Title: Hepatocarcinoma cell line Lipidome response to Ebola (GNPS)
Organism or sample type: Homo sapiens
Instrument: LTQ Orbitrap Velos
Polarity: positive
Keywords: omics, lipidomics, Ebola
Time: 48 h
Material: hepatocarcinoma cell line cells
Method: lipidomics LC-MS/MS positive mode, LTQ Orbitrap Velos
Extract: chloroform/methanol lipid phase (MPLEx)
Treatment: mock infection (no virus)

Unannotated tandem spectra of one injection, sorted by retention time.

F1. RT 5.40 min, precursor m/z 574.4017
strong (>30%): 539.2885 556.4496 557.3577
medium (5-30%): 123.0610 169.1223 271.2324 327.3395 401.2567 444.2693 497.2904 499.4062 517.3419 555.5242
weak (<5%): 191.2153 383.3321 423.1506 487.3609 513.4368

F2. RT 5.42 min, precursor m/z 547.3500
strong (>30%): 362.2922 529.5214 530.4333
medium (5-30%): 311.2171 335.3322 361.2570 403.3904 417.2917 447.3627 459.4625 487.3364 488.3895 489.4178 503.4061 511.5517 512.3902 528.8438 538.1367

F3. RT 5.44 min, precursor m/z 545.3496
strong (>30%): 269.1239 329.2166 509.4197 526.6785 527.3851 528.3573
medium (5-30%): 153.1497 163.0851 185.2212 283.1579 346.2797 352.7053 359.2411 372.2377 388.4000 409.1812 489.5640 499.3510

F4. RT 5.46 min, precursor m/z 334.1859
strong (>30%): 97.1043 101.1091 109.0392 113.1485 149.1154 157.0876 171.1582 316.2521 317.2332
medium (5-30%): 99.0816 115.1451 140.9827 155.1676 167.2137 169.1936 271.2424 274.1999 299.2492

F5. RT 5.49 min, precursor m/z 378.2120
strong (>30%): 99.0343 101.0453 111.0739 113.0628 115.0094 123.1071 141.0644 155.1018 157.1145 248.1045 318.3493 321.0822 322.2278 361.2737
medium (5-30%): 95.9874 125.1474 142.0844 289.2931

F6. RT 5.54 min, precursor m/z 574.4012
strong (>30%): 539.3564 556.5131 557.4987
medium (5-30%): 181.1694 401.3810 487.4544 488.3823 497.4405 499.4579 516.3820 555.5726
weak (<5%): 195.2401 253.2123 479.3763 521.1973

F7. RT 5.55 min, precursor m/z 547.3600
strong (>30%): 487.3780 529.3343
medium (5-30%): 303.2263 311.3349 361.3345 362.3624 417.3702 443.4330 447.3725 459.3503 469.3603 473.4178 489.3743 501.5024 503.2567 511.3402 515.2322 530.4403

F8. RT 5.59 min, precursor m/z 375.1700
strong (>30%): 263.0473 319.1099 375.1728

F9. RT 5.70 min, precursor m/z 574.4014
strong (>30%): 539.3021 556.4700 557.4062
medium (5-30%): 169.0873 179.2030 211.0762 311.2443 443.2779 444.2222 486.2247 487.4370 497.2970 514.3463 521.3477 528.4045 538.2716 555.5246 565.6544

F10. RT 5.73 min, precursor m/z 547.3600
strong (>30%): 141.9475 142.0374 177.1613 232.0104 239.1605 281.6937 303.9711 335.0208 347.2207 461.0898 513.8098 547.3537

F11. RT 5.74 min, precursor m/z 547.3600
strong (>30%): 529.2979 530.3491
medium (5-30%): 237.2403 341.2214 359.3347 362.3101 387.2351 417.4112 459.3951 485.5806 487.3282 489.3325 501.5290 512.3644 538.0909
weak (<5%): 357.0342 361.1721 503.3813

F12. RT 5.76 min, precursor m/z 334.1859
strong (>30%): 101.1191 316.2169 317.2205
medium (5-30%): 99.0642 109.1490 113.1289 123.0503 141.1332 149.1314 167.1029 169.0215 171.1920 194.1609 204.1479 236.1980 274.0663 299.2334 306.3261

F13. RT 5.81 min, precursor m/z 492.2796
strong (>30%): 362.1860 473.4859 474.3217 475.2886
medium (5-30%): 111.0367 113.0065 115.1167 123.0512 131.0147 157.0307 184.1454 248.1396 403.3030 432.2313 433.2836 456.5238 457.1988 483.8132

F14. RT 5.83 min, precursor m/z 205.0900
strong (>30%): 149.1015 163.1484 187.2298
medium (5-30%): 109.1353 121.1622 123.1135 135.1757 145.1853 147.1512 159.0971 161.2111 177.1214
weak (<5%): 111.0671 119.1501

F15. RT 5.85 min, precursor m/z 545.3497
strong (>30%): 409.1880 415.1999 487.2772 510.4595 527.2297 528.3212
medium (5-30%): 221.0781 253.8327 292.8494 307.3802 313.1210 403.4424 443.1353 457.2883 468.5360 473.3573 501.5213 509.4442

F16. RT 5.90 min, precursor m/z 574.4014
strong (>30%): 539.2891 556.6219 557.3917
medium (5-30%): 167.1488 235.2218 253.1012 397.3011 401.2746 427.3976 444.3398 479.3869 487.5187 497.4463 499.3517 511.3340 513.4003 523.5091 555.5222

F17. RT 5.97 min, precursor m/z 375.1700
strong (>30%): 263.0473 319.1099 375.1728

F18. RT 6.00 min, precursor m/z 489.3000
strong (>30%): 376.1758 377.1787 433.2420
medium (5-30%): 320.1086 321.1166 375.1692 432.2365
weak (<5%): 133.1568

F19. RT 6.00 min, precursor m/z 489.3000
strong (>30%): 432.2545 433.2332
medium (5-30%): 376.1750 377.1894
weak (<5%): 431.1984

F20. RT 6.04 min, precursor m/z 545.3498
strong (>30%): 307.2966 469.3437 526.1194 527.4841 528.5216
medium (5-30%): 174.1569 253.0117 255.2687 285.1860 343.1683 355.2941 356.1677 359.1861 427.3462 485.4187 491.4946 501.2648 511.2121

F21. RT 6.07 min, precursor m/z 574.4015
strong (>30%): 487.4678 539.3713 556.3886 557.4274
medium (5-30%): 209.2099 313.2292 389.4368 398.9346 401.3910 431.4734 443.3564 485.5261 488.4898 497.4051 510.4029 511.6890 521.4929 555.5067

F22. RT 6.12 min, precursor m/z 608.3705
strong (>30%): 122.0812
medium (5-30%): 104.0705

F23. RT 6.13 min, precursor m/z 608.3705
strong (>30%): 548.4971 590.7246 591.4738
medium (5-30%): 155.1352 248.1999 292.2837 317.2480 340.0403 347.4166 478.3755 493.0470 545.6143 547.5399 552.4598 562.5889 564.4716 571.4470 589.6365

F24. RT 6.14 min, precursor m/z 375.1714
strong (>30%): 263.0472 319.1098 375.1727

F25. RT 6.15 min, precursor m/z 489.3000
strong (>30%): 376.1743 377.1783
medium (5-30%): 226.0589 263.0377 320.1140 321.1146 375.1649 387.9394 428.1942 433.2395 482.4603 489.2984
weak (<5%): 99.8958 113.1046 205.1924

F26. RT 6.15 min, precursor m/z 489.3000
strong (>30%): 432.3414 433.2701
medium (5-30%): 376.1953 377.2108

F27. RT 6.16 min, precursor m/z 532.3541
strong (>30%): 375.1725 431.2351
medium (5-30%): 487.2977
weak (<5%): 319.1100 532.3563

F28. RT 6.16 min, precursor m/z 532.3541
strong (>30%): 487.3460
medium (5-30%): 431.2535
weak (<5%): 515.4078

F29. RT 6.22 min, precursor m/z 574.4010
strong (>30%): 539.2161 556.5199 557.4792
medium (5-30%): 139.0428 169.1324 297.3646 311.3205 371.3314 400.4623 401.4223 444.3475 475.3373 481.4161 487.4156 488.3741 497.3214 511.5342 555.4335

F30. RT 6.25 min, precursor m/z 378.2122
strong (>30%): 99.0377 111.1403 113.0566 115.1315 360.2615 361.3130
medium (5-30%): 101.1313 123.1426 137.1449 141.1472 157.1275 191.2028 231.1089 248.3120 290.3080 311.2381 342.4221 343.1370

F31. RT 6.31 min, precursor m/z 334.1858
strong (>30%): 97.0799 115.0946 169.1994 171.1188 316.2244 317.1538
medium (5-30%): 101.1161 127.0674 149.0973 155.1214 157.1337 167.0913 204.0760 241.1943 274.1986 288.3473 298.3527 306.3711

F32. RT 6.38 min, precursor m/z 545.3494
strong (>30%): 527.3890 528.3462
medium (5-30%): 339.1198 345.2605 349.4337 357.2826 371.1670 387.3356 415.3336 457.3510 469.1764 471.2063 485.3128 487.2483 499.3408 509.5085 510.3382 526.3271

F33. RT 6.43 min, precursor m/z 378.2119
strong (>30%): 97.1035 99.1383 101.0524 113.0095 115.1180 141.1406 248.1156 359.4161 360.2409 361.2450
medium (5-30%): 111.1469 123.0472 137.0863 157.1684 195.0621 231.1465 318.3430 320.0476

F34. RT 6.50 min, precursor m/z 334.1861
strong (>30%): 99.0571 149.0350 169.1302 316.2182 317.2567
medium (5-30%): 101.0519 109.0405 111.1495 112.9943 115.0988 123.1577 125.1276 155.0723 157.1476 167.1438 171.1578 299.2597 306.3252

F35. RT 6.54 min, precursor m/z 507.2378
strong (>30%): 95.0848 97.0649 99.0445 109.0644 109.1006 113.0584 121.1021 123.0419 123.0802 133.0858 137.0567 184.0733 258.7402 452.2268 489.3613 493.7331

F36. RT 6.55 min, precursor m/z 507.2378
strong (>30%): 489.4165 498.9311
medium (5-30%): 321.2462 377.3945 379.3204 393.3718 407.3002 419.3184 433.4476 445.4624 447.4207 449.2443 461.4382 471.4368 472.3595 488.4836 490.4072 498.2151

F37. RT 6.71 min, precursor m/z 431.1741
strong (>30%): 271.1959 335.1724 375.1157
medium (5-30%): 159.0729 215.0957 241.2224 243.2110 279.0942 319.0336 353.1475 413.2705
weak (<5%): 223.0439

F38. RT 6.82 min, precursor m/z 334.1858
strong (>30%): 316.2679 317.1768
medium (5-30%): 99.1314 101.0838 109.1344 111.0761 115.1458 123.1050 149.0820 155.0234 157.0006 167.1040 169.1456 171.0577 177.1998 274.2522 298.3216 299.1581

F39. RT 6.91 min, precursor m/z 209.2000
strong (>30%): 149.0282 167.0391 191.0638
weak (<5%): 163.1003

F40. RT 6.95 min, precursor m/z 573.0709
strong (>30%): 517.0154 555.3810
medium (5-30%): 184.1739 255.1251 327.2400 441.2927 442.3155 443.2897 485.3942 495.3988 497.3588 529.3573 537.3846 538.3126 545.2075 554.4218 556.3513 563.8976

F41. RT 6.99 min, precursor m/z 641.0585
strong (>30%): 511.3912 581.3897 584.4200 622.5511 623.4476
medium (5-30%): 267.1268 281.0524 339.1257 383.2453 395.0484 397.3269 439.2696 453.3140 467.1712 553.4458 567.4349 583.4788 624.4930

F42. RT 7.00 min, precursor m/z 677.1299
strong (>30%): 547.4002 589.4396 617.4661 619.4732 620.2803 621.2993 641.5508 658.5825 659.5898
medium (5-30%): 403.2940 433.3325 489.2885 491.2003 531.4473 545.3894 601.4656 615.5875 616.5067

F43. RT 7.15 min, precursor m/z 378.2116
strong (>30%): 97.0644 99.0069 115.0568 359.3861 360.2826 361.1708
medium (5-30%): 101.1096 139.1316 141.1094 142.1811 157.1756 171.1122 231.2159 248.2228 318.2133 320.2195 342.2964 343.2222

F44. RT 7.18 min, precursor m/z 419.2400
strong (>30%): 363.2305 401.3207
medium (5-30%): 123.1000 331.3570 359.1318 361.3189 373.3732 375.3322 377.0747 383.3491 400.3856 402.1826
weak (<5%): 275.2171 305.2318 319.2450 357.4090 384.1382

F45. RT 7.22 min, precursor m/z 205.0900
strong (>30%): 149.0500 187.1804
medium (5-30%): 135.1625 145.1608 159.0813 163.1236 177.1751
weak (<5%): 188.1583

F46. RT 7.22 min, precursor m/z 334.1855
strong (>30%): 119.0856 120.0889
medium (5-30%): 212.2376 213.2410
weak (<5%): 215.2566

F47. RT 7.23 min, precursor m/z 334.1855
strong (>30%): 119.0505 120.0765 212.2263 213.2430
medium (5-30%): 214.2279 215.2355 316.2833 317.3382
weak (<5%): 299.2427

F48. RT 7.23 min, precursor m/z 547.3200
strong (>30%): 184.0736
medium (5-30%): 185.0770

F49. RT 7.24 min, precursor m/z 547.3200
strong (>30%): 184.0587 528.4261 529.3901 530.3329
medium (5-30%): 185.1308 417.3213 459.3093 485.4386 487.3003 489.3651 501.4164 511.3904
weak (<5%): 443.2827 503.2749 512.3348

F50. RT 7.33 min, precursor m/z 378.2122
strong (>30%): 97.0855 99.0781 111.1314 113.1443 115.0622 157.0485 359.4128 360.3557 361.2600
medium (5-30%): 101.0117 123.1383 141.1714 142.1309 151.1539 219.2734 248.2132 318.1985 343.2550

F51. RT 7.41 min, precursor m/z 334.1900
strong (>30%): 119.1552 120.1497 149.1719 264.2173 316.2731 317.1714
medium (5-30%): 109.1278 111.0983 113.0587 115.1464 123.1089 169.0205 171.1825 193.0547 203.1174 274.2905 280.2358 299.0297

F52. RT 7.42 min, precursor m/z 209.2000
strong (>30%): 149.0243 167.0597 191.0380
medium (5-30%): 151.1124
weak (<5%): 139.0078 163.1724

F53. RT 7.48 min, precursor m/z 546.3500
strong (>30%): 184.0825 528.3946
medium (5-30%): 489.3154 529.3906

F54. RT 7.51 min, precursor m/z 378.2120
strong (>30%): 99.1266 113.0888 115.1412 123.0282 248.1670 359.3971 360.3335 361.3021
medium (5-30%): 97.0529 101.1362 139.0470 141.1008 157.1039 290.2319 318.2444 332.3127 342.3411 343.2320

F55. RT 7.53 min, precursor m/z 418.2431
strong (>30%): 363.1513 387.3277 401.3989
medium (5-30%): 123.0286 191.2093 305.2408 319.2307 331.3929 359.2794 361.3681 373.3150 375.3123 377.2608 383.3557 400.7347 402.2755
weak (<5%): 127.1529 345.1577

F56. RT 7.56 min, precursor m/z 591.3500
strong (>30%): 573.5156 574.4813
medium (5-30%): 405.2977 461.2848 491.3942 503.4276 517.5408 529.3517 530.4952 531.4021 532.6295 533.4678 545.5104 555.5397 572.6555
weak (<5%): 403.2592 477.4239 487.4596

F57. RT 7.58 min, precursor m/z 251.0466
strong (>30%): 123.1423 209.1555 233.1590
medium (5-30%): 109.1208 125.1128 147.1909 175.1640 187.2273 191.1830 193.1986 205.1603 215.1174
weak (<5%): 113.0552 132.9504 165.1211 177.1873 223.2220

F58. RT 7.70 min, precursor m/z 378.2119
strong (>30%): 99.0856 113.1357 115.1273 248.1927 318.0516 321.1483 322.1031 360.3178 361.1951
medium (5-30%): 97.0212 123.0930 137.0977 157.1317 190.2459 195.1898 231.1130 280.2783 290.1497

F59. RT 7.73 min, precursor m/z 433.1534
strong (>30%): 335.2229 377.1085
medium (5-30%): 215.1276 223.0868 244.9866 271.2333 279.1218 321.0668 415.3460
weak (<5%): 377.7929

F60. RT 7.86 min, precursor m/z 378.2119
strong (>30%): 99.0977 115.1503 157.1153 248.1852 360.2845 361.2198
medium (5-30%): 111.1466 113.1212 123.1160 141.1661 142.1308 155.1239 165.1922 195.1756 290.2468 318.1861 343.3057 359.3177
